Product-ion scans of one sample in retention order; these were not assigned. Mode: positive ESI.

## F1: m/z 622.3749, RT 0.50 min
121.0644   2
203.1429   4
219.1736   90
219.2490   2
267.1143   1
387.1820   12
404.1954   2
425.1452   3
426.1342   1
622.3745   100

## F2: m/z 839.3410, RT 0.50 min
425.1354   49
453.1670   100
839.3397   22

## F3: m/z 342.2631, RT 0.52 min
60.0867   5
85.0297   20
88.1185   6
180.9755   3
187.1110   5
283.1830   6
283.1985   2
289.2078   3
293.1810   8
301.1432   3
307.1715   19
307.1919   4
307.2203   6
307.2329   6
325.1985   7
325.2328   20
342.2654   100

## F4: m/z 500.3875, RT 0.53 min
86.0933   9
105.0700   28
114.0898   6
119.0881   8
121.0649   15
175.1299   13
267.1271   14
331.2594   13
369.1829   9
374.9639   7
387.1823   100
415.2455   7
429.3317   13
429.3412   24
447.3590   27
465.3596   25
483.3573   71
500.3875   55

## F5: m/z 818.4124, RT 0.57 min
105.0716   1
119.0857   11
135.0812   2
267.1216   2
281.1381   6
295.1186   1
387.1812   26
397.1915   1
404.2073   17
415.2119   100
432.2372   52
818.4085   33

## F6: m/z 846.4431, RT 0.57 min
119.0861   11
135.0805   3
281.1389   6
295.1179   1
397.2013   2
415.2117   100
432.2385   43
846.4411   19

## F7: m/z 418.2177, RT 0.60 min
119.0870   42
120.0910   41
121.0888   2
121.0992   9
133.0675   5
136.0809   7
137.0846   10
418.2229   100

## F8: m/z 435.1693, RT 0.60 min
108.0931   8
119.0841   18
119.0923   2
120.0890   23
121.0919   5
122.0965   3
135.0735   4
136.0789   6
137.0805   4
137.0888   5
147.0128   6
165.0306   4
183.0398   8
229.0044   19
353.0769   5
417.2134   9
418.2186   100
435.1673   32

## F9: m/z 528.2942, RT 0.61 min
119.0838   31
135.0855   5
206.0056   9
281.1394   5
415.2139   100
454.1747   13
468.1346   27
468.1486   7
528.2991   32

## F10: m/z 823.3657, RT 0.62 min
409.1617   10
437.1931   100
453.1658   5

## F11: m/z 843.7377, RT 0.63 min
119.0843   13
120.0860   3
415.2151   11
429.2543   14
433.2271   16
453.1687   100
457.1770   14
473.2589   3

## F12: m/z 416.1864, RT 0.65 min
69.0386   2
91.0537   3
92.0572   2
107.0865   4
108.0898   1
111.0434   1
115.0555   1
117.0722   3
119.0859   100
120.0897   51
133.0662   3
134.0658   3
135.0827   8
136.0870   4
248.1003   1
282.1418   2
295.1126   1
398.2087   4

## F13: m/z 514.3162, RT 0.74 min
55.0590   1
83.0881   1
100.1134   14
119.0865   8
133.0625   1
135.0804   2
281.1443   1
295.1244   1
320.0911   1
379.0975   1
415.2119   15
453.1590   1
454.1652   5
479.3930   1
514.3163   100

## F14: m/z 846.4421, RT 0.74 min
119.0864   10
135.0811   3
281.1387   6
295.1182   1
397.2020   1
415.2127   100
432.2392   28
460.2725   1
846.4423   14

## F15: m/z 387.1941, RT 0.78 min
83.0513   5
101.0564   1
105.0720   4
147.1177   3
148.1205   3
175.0164   39
227.0496   2
231.0794   2
257.0527   2
275.0676   7
313.1160   7
314.1248   32
327.0804   1
331.1300   82
346.0056   2
370.1852   57
387.1956   100

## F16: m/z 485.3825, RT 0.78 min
69.0490   20
88.1142   43
88.1213   21
89.1096   12
89.1200   10
120.0959   16
277.2222   10
279.2285   15
404.3720   25
414.3404   69
432.3584   51
440.2257   19
450.3337   20
450.3603   100
467.1999   13
467.3962   84
468.3431   20
468.3726   53

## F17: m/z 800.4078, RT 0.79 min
119.0875   12
133.0635   1
135.0831   3
281.1400   6
313.1219   13
369.1830   54
386.2100   32
415.2113   100
432.2381   27
800.4126   23

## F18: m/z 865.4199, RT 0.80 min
437.1872   8
437.2038   15
451.1588   26
451.2112   100
451.3361   9
451.7305   3
453.1647   36

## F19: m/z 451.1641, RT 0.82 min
120.0913   2
147.0272   3
165.0341   3
175.0128   5
175.0230   4
231.0795   5
275.0640   2
275.0774   3
321.0262   3
331.1326   26
339.0355   6
377.0935   19
387.1935   14
395.1045   34
433.1490   14
433.1621   6
434.1755   7
451.1665   100

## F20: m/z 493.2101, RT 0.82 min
165.0348   2
175.0055   8
331.1273   44
377.0904   29
387.1923   28
395.1078   46
433.1517   31
451.1422   10
451.1673   100
475.1340   10

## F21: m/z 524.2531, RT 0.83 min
147.0238   1
175.0121   3
231.0848   1
331.1327   12
339.0456   3
377.0918   8
387.1930   8
395.1062   19
433.1545   7
433.1730   1
451.1668   100
507.2271   7
524.2588   13

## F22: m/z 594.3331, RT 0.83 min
88.1147   14
538.2722   14
594.3323   100

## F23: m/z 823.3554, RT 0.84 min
407.1997   4
408.1480   3
409.1266   1
409.1690   75
437.1617   3
437.1960   100
438.2008   22
439.1931   6
453.1615   5
454.1677   16
454.1817   2
455.1584   17
455.1844   6

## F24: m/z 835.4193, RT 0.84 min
287.1331   2
287.1540   2
420.1842   2
421.2181   100
437.1956   75
438.1909   2
453.1650   1
835.4153   53

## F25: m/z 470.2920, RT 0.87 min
74.1013   11
133.0651   21
184.0707   33
417.3414   44
453.3174   26
453.3647   79
470.2892   100

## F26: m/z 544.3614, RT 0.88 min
88.1135   55
104.1083   19
105.1088   13
184.0752   58
185.0793   18
186.0747   6
414.0579   13
437.1986   44
438.1863   31
438.2074   26
471.1259   51
484.1061   5
485.1858   9
488.1032   18
491.1184   14
491.1363   19
527.1896   100
527.3917   10

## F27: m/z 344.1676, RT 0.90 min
98.9825   15
105.0336   3
151.0512   2
152.0613   6
153.0692   7
163.0731   9
164.0792   9
174.9928   12
215.0260   16
228.0882   3
229.1065   2
233.0397   2
234.0673   2
250.9975   10
251.0495   12
309.0696   4
327.0110   34
327.0796   100

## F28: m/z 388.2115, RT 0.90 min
145.1005   2
157.1003   4
163.0784   7
163.1013   3
175.0148   3
185.1318   2
231.0798   1
315.1324   19
332.1323   1
343.1530   11
371.1924   34
388.2108   100

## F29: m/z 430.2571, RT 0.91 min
88.1137   33
115.0754   11
133.0655   67
135.0848   2
251.1289   66
279.1213   30
299.1595   9
385.2049   3
413.1992   46
430.2571   100

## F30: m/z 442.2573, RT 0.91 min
100.1147   5
119.0871   16
135.0800   3
263.1295   30
381.9721   3
397.2039   24
407.2512   1
442.2562   100

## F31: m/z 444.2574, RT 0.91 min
59.0670   1
107.0887   1
119.0858   9
133.0649   2
159.0772   3
175.0112   1
227.0383   3
287.0722   7
343.1322   33
399.1939   19
399.2221   1
427.1291   13
427.2064   12
444.2511   100

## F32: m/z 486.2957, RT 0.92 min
88.1139   30
89.1195   1
100.1140   4
119.0856   7
279.2409   1
397.3518   3
415.3631   4
423.3517   4
433.3695   2
469.2696   1
469.3705   4
486.2994   100

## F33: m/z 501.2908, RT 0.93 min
59.0649   61
70.0662   13
88.1151   14
102.1312   17
260.0187   33
396.9678   20
415.2121   52
419.2081   52
420.3528   21
441.1106   21
441.1257   100
484.3769   75

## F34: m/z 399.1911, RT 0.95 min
83.0481   5
119.0867   7
227.0489   17
235.1446   2
243.0809   2
256.9561   1
256.9697   4
283.1172   3
287.0599   3
287.0714   22
292.8833   3
299.1628   2
338.9675   25
338.9916   4
343.1328   100
399.1968   69

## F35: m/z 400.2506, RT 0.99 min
83.0507   1
88.0776   8
88.1139   100
119.0876   1
128.0685   1
133.0655   17
144.0954   2
157.1019   3
159.1132   3
159.1215   1
169.1032   3
187.1124   13
233.1152   18
284.1091   1
344.1308   4
400.2470   41

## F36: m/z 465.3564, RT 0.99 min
59.0597   13
69.0477   14
385.2980   98
405.1722   100
405.2021   100

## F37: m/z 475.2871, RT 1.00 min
59.0624   6
119.0892   33
120.0875   19
134.1040   6
161.1318   21
162.1438   7
261.1175   9
262.1161   19
264.1302   16
264.1479   4
281.1455   6
398.2114   28
430.2283   8
440.2524   22
457.3199   6
458.2568   8
458.2753   16
475.2855   100

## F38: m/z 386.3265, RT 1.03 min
74.0983   17
131.0863   4
133.0612   4
159.0793   14
173.1311   5
183.1130   2
187.1055   5
187.1207   5
201.1237   3
215.1408   30
219.0969   3
219.1440   4
257.0562   4
313.1192   100
327.0731   3
333.2703   3
369.1839   40
386.3294   8

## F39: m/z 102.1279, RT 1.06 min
57.0713   1
58.0669   3
58.0728   2
60.0480   79
60.0847   13
61.0707   1
72.0850   2
74.1004   5
84.0858   1
102.1298   100

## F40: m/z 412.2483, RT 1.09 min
83.0961   5
100.1127   72
133.0699   13
245.1160   18
412.2448   100

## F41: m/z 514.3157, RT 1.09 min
100.1130   23
119.0820   2
135.0773   5
415.2120   2
514.3175   100

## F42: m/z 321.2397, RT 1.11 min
149.0204   1
321.2407   100

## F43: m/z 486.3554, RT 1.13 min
88.1126   36
119.0915   4
159.1142   2
399.2435   2
415.3650   15
433.3708   6
441.2012   4
441.2219   14
451.3923   9
486.3575   100

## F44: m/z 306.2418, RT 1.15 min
88.1157   16
157.1002   11
161.1227   8
203.1398   33
219.1724   100
219.1963   7
306.2463   27

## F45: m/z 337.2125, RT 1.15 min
59.0633   100
59.0706   13
59.0860   6
133.0664   10
159.1144   21
277.2112   41

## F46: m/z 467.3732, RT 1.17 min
121.1032   8
129.0722   10
167.0807   13
201.1581   7
346.9589   19
355.2537   15
385.3387   20
399.2397   74
413.3459   21
431.3516   50
431.3678   11
432.2927   5
432.3602   5
449.3404   20
449.3617   45
449.3763   22
450.2317   5
467.3680   100

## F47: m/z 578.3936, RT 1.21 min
104.1091   2
184.0732   14
451.1681   3
502.3263   8
520.3405   100
561.2768   2
578.3892   14

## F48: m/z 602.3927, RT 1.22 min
104.1077   3
184.0728   16
526.3026   2
526.3340   4
542.3094   2
544.3391   100
602.3929   11

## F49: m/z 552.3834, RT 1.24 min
119.0820   4
184.0690   8
184.0805   6
258.1109   1
451.1575   5
493.2866   4
494.2988   5
494.3279   100
517.3892   8
535.4059   32

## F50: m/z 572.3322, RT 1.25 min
124.9997   5
166.0620   1
184.0744   52
572.3362   100

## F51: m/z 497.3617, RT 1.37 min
86.0977   2
124.9988   5
166.0599   1
184.0728   100
185.0763   29
479.3320   8

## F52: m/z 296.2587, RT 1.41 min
88.0759   8
145.0909   13
149.0235   100
166.0063   20
184.0213   20
195.0625   8
195.1194   10
205.0793   7
206.0940   7
223.1296   6
237.1256   6
240.0864   16
254.1517   14
279.1316   10
279.1584   32
279.1887   7
279.2367   6
296.2590   98

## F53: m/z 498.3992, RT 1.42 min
86.0977   4
104.1077   5
105.1107   2
125.0006   6
127.0051   2
184.0733   100
185.0766   45
186.0781   36
314.2753   2
315.2787   2
480.3360   23

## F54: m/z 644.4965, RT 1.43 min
89.0620   2
133.0866   5
177.1125   3
221.1369   2
345.2121   1
371.2281   2
415.2485   2
437.2031   9
459.2806   21
479.1884   1
481.2119   1
518.3121   2
540.3051   4
541.1777   1
546.2756   1
584.3008   5
627.4661   2
644.4954   100

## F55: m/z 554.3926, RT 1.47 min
104.1079   2
184.0731   20
478.3293   7
496.3409   100
554.3945   12

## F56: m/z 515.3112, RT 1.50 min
86.0981   2
104.1060   10
118.9148   2
162.9501   1
184.0721   1
192.9535   1
240.0953   1
240.1044   2
313.2636   2
313.2786   4
478.2632   7
478.3113   4
478.3338   15
485.7762   11
515.3119   100

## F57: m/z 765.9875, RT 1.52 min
459.2434   28
518.3211   100
519.3238   4
765.9946   27

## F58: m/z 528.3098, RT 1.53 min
155.0052   4
184.0838   7
387.2916   31
528.3171   100

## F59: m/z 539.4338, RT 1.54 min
137.1285   7
223.1696   10
249.2577   6
282.0421   5
375.3485   5
391.3495   32
393.3704   9
407.3318   7
457.3740   8
467.3982   8
485.3894   6
486.3940   8
503.3911   10
503.4217   52
504.4149   37
521.4169   100
521.4528   6
539.4338   72

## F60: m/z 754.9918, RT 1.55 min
104.1072   3
184.0738   6
459.2340   5
459.2520   19
478.3196   4
478.3431   1
496.3392   71
518.3215   100
519.3237   3
642.2885   1
754.9924   23

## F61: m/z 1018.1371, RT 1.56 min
104.1073   2
184.0729   14
478.3270   3
496.3417   35
497.3447   4
504.3453   2
510.3496   3
522.3592   23
599.4429   1
941.5096   2
1018.1354   100

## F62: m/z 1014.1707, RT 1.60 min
104.1059   2
313.2681   2
459.2486   38
460.2598   2
510.3596   3
518.3218   100
519.3243   11
1014.1556   29

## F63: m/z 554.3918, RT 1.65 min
104.1082   3
184.0737   13
478.3297   7
496.3412   100
554.3952   12

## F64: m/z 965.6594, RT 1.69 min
459.2428   7
460.2384   7
460.2611   11
485.2728   5
496.3320   5
518.3214   100
519.3266   94
519.3495   5
522.3571   12
544.3395   62
545.3412   46
903.4572   12
965.6592   37

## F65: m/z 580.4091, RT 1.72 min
104.1089   2
184.0737   12
504.3470   7
522.3563   100
580.4104   12

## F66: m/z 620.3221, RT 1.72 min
86.0992   1
104.1094   3
162.9437   1
184.0714   2
184.0815   1
236.9794   1
321.2112   4
441.2006   1
445.1953   1
445.2125   2
457.1933   4
457.2131   1
501.2299   3
501.2518   1
504.2743   7
560.3052   15
620.3253   100

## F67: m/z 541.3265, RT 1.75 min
83.0941   6
104.1092   8
162.9514   7
163.1059   2
181.0333   1
219.1812   4
240.1031   2
339.2860   3
457.1968   1
457.2096   4
483.3674   16
500.2040   3
504.3271   2
504.3540   6
511.7967   2
523.4431   5
541.3261   100

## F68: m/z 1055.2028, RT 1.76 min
485.2790   20
522.3668   10
523.3769   20
533.3495   10
544.3337   19
544.3577   10
545.3408   21
1043.7120   29
1055.2142   100

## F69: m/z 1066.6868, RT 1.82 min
473.2476   1
473.2706   1
482.3377   1
485.2615   6
486.2637   1
522.3605   1
532.3354   5
533.3519   4
544.3374   14
545.3384   12
1035.1454   1
1066.6951   100

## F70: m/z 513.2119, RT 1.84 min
184.0677   1
185.0745   2
186.0731   1
250.9813   3
393.1753   3
457.1527   100
495.3421   1
496.4137   1
513.2145   38

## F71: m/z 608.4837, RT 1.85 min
88.1134   13
104.1084   31
162.9476   10
184.0715   31
279.2334   38
403.3678   11
433.2168   18
445.1977   32
489.2255   26
492.2741   45
527.4644   11
548.3108   100
550.3833   18
555.4526   21
573.4543   88
591.4442   25
591.4653   67
608.4905   21

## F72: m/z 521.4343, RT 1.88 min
113.0009   5
147.0216   6
184.0753   6
185.0792   5
195.0380   4
213.0532   23
259.0127   43
313.1146   7
401.1981   28
409.1245   6
448.1966   13
461.1976   5
462.2414   6
465.1820   100
467.3972   8
503.3316   9
503.4062   32
504.2626   42

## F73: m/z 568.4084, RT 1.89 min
104.1092   2
184.0739   13
492.3441   6
510.3557   100
568.4089   13

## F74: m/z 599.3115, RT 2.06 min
69.0478   16
119.0849   21
133.0632   4
163.1090   4
219.1781   16
263.1284   14
307.1219   6
397.1936   16
397.2112   5
411.1689   16
470.2163   14
531.2736   100
599.3099   81

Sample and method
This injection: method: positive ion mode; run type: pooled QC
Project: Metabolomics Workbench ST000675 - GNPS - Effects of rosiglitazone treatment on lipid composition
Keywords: Metabolomics Workbench, ST000675, MS analysis
